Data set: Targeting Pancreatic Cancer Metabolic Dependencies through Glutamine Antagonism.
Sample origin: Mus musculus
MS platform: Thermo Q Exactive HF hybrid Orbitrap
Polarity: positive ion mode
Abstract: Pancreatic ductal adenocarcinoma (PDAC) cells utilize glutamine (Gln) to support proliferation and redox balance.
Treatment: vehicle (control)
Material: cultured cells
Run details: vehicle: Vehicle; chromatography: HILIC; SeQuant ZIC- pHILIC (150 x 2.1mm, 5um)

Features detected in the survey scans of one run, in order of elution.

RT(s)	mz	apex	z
430	136.9889	7.6e4	-
430	120.0657	3.9e4	-
430	531.4060	3.6e4	-
431	275.1567	1.7e5	-
431	121.9093	1.7e5	-
431	228.0976	1.2e5	-
431	78.0222	1.0e5	-
431	105.9539	5.5e4	-
431	121.9534	4.6e4	-
431	195.1226	4.4e4	-
431	128.9535	4.2e4	-
431	205.1180	3.9e4	-
431	405.1986	3.7e4	-
431	366.2094	3.7e4	-
431	262.1641	3.6e4	-
433	212.0333	5.0e4	-
433	424.1849	4.0e4	-
434	213.0950	2.3e5	-
434	78.0086	9.8e4	-
434	174.0760	7.0e4	-
437	121.9063	1.3e5	-
437	81.0453	9.9e4	-
437	78.0317	8.2e4	-
438	212.0402	2.0e5	-
438	88.0761	9.9e4	-
438	228.1956	9.4e4	-
438	86.1112	4.0e4	-
440	237.9106	5.9e4	-
441	183.0876	6.9e4	-
441	176.0658	5.1e4	-
441	461.1375	4.2e4	-
441	80.0501	3.5e4	-
442	212.1487	1.3e5	1
442	192.0654	1.1e5	-
442	141.1232	4.1e4	-
442	173.1282	4.0e4	-
443	239.1020	9.4e4	-
443	136.0757	6.6e4	-
445	139.0891	7.0e4	-
445	133.0989	7.0e4	-
445	94.0655	7.0e4	-
445	217.0680	5.1e4	-
445	178.1072	3.9e4	-
445	193.0948	3.8e4	-
445	210.0958	3.6e4	-
446	91.1074	1.9e5	-
446	78.0325	1.2e5	-
446	132.0743	1.0e5	-
446	88.0761	1.0e5	-
446	144.1018	9.0e4	-
446	78.0210	8.9e4	-
446	86.0825	4.8e4	-
446	212.8253	3.9e4	-
446	227.1136	3.9e4	-
447	194.0844	1.9e5	-
447	121.9298	1.3e5	-
447	381.0842	3.7e4	-
447	139.1493	3.5e4	-
447	126.0775	3.4e4	-
448	139.0892	6.4e4	-
450	190.1073	1.9e5	-
450	196.1209	1.1e5	-
450	211.4252	7.7e4	-
450	212.7679	6.9e4	-
450	112.1122	5.8e4	-
450	129.0659	3.8e4	-
450	266.1174	3.7e4	-
451	137.0738	2.1e5	-
451	121.9305	1.4e5	-
451	219.0975	8.0e4	-
451	313.0511	7.8e4	-
451	211.3651	6.9e4	-
451	212.8280	6.8e4	-
451	178.1073	4.1e4	-
451	578.2724	4.0e4	-
451	166.1072	3.6e4	-
452	332.0955	8.6e4	-
454	137.1025	7.6e4	-
454	211.9836	7.4e4	-
454	213.0416	5.9e4	-
454	198.1235	4.5e4	-
455	78.0315	2.0e5	-
455	78.0432	7.8e4	-
455	78.0260	7.1e4	-
455	121.9159	7.0e4	-
455	121.8639	6.9e4	-
455	145.0494	4.5e4	-
455	151.0963	4.2e4	-
456	575.1227	2.0e5	-
456	78.0100	1.5e5	-
456	178.0721	1.1e5	-
456	137.0622	9.2e4	-
456	78.0451	5.3e4	-
456	219.0791	4.2e4	-
457	121.9288	2.3e5	-
457	78.0316	2.3e5	-
457	78.0092	2.1e5	-
457	212.1519	2.0e5	-
457	78.0198	1.4e5	-
457	121.9515	8.7e4	-
457	137.0679	7.9e4	-
457	373.0607	7.5e4	-
457	128.0706	5.4e4	-
457	77.9867	5.0e4	-
457	121.8780	4.2e4	-
457	422.1827	3.8e4	-
457	204.0556	3.6e4	-
459	78.0206	2.0e5	-
459	78.0320	2.0e5	-
459	116.0707	1.4e5	-
459	77.9975	9.9e4	-
459	121.8624	9.0e4	-
459	811.6664	6.4e4	-
459	760.6184	6.0e4	-
459	360.1056	5.7e4	-
459	372.1499	5.1e4	-
459	211.1550	4.7e4	-
459	78.0360	4.4e4	-
459	93.7597	4.3e4	-
459	279.1584	3.5e4	-
460	78.0094	2.3e5	-
460	480.1742	2.3e5	1
460	653.3228	1.8e5	-
460	136.5577	1.1e5	-
460	137.0654	1.0e5	-
460	137.5362	1.0e5	-
460	816.6416	8.6e4	-
460	121.9256	5.9e4	-
460	78.0664	3.5e4	-
462	121.9076	2.4e5	-
462	121.9296	2.3e5	-
462	78.0319	2.1e5	-
462	270.0841	1.8e5	-
462	78.0219	1.6e5	-
462	487.6387	1.5e5	-
462	309.0412	9.8e4	-
462	78.0442	7.7e4	-
462	78.0231	6.4e4	-
462	576.1262	5.7e4	-
462	567.1352	5.4e4	-
462	261.1261	5.2e4	-
462	487.4579	5.1e4	-
462	292.0664	5.0e4	-
462	67.0296	4.2e4	-
462	357.1866	3.9e4	-
462	121.8911	3.6e4	-
462	820.6408	3.6e4	-
463	136.6665	2.2e5	3
463	136.6978	2.0e5	-
463	78.0089	2.0e5	-
463	137.4263	2.0e5	-
463	137.3949	1.8e5	-
463	136.0639	1.7e5	-
463	78.0431	1.3e5	-
463	136.5570	1.0e5	-
463	145.0495	6.9e4	-
463	211.9819	6.4e4	-
463	372.0347	6.3e4	-
463	487.8124	6.1e4	-
463	140.1252	6.0e4	-
463	86.1112	5.3e4	-
463	195.1226	5.0e4	-
463	216.7252	4.9e4	-
463	121.8410	4.1e4	-
463	87.2627	3.7e4	-
464	121.9524	9.1e4	-
464	132.1292	7.6e4	-
464	212.8271	6.5e4	-
464	168.0898	6.4e4	-
464	801.6536	6.0e4	-
464	121.9022	5.8e4	-
464	78.0380	5.2e4	-
464	92.1265	4.3e4	-
464	89.0554	4.2e4	-
465	78.0204	1.8e5	-
465	171.0763	1.7e5	-
465	94.0403	1.6e5	-
465	136.6681	1.2e5	-
465	137.4247	1.1e5	-
465	77.9976	1.1e5	-
465	78.0267	7.9e4	-
465	138.0295	7.8e4	-
465	78.0369	7.5e4	-
465	212.2073	7.5e4	-
465	816.7003	6.6e4	-
465	121.9400	6.4e4	-
465	314.1701	6.3e4	-
465	654.3259	6.3e4	-
465	141.1233	6.1e4	-
465	125.1072	5.8e4	-
465	87.0940	4.8e4	-
465	121.8745	4.0e4	-
465	812.6705	4.0e4	-
465	121.9413	3.9e4	-
467	78.0099	2.1e5	-
467	78.0211	1.9e5	-
467	69.0706	1.8e5	-
467	78.0329	1.6e5	-
467	487.6317	1.4e5	-
467	77.9983	9.5e4	-
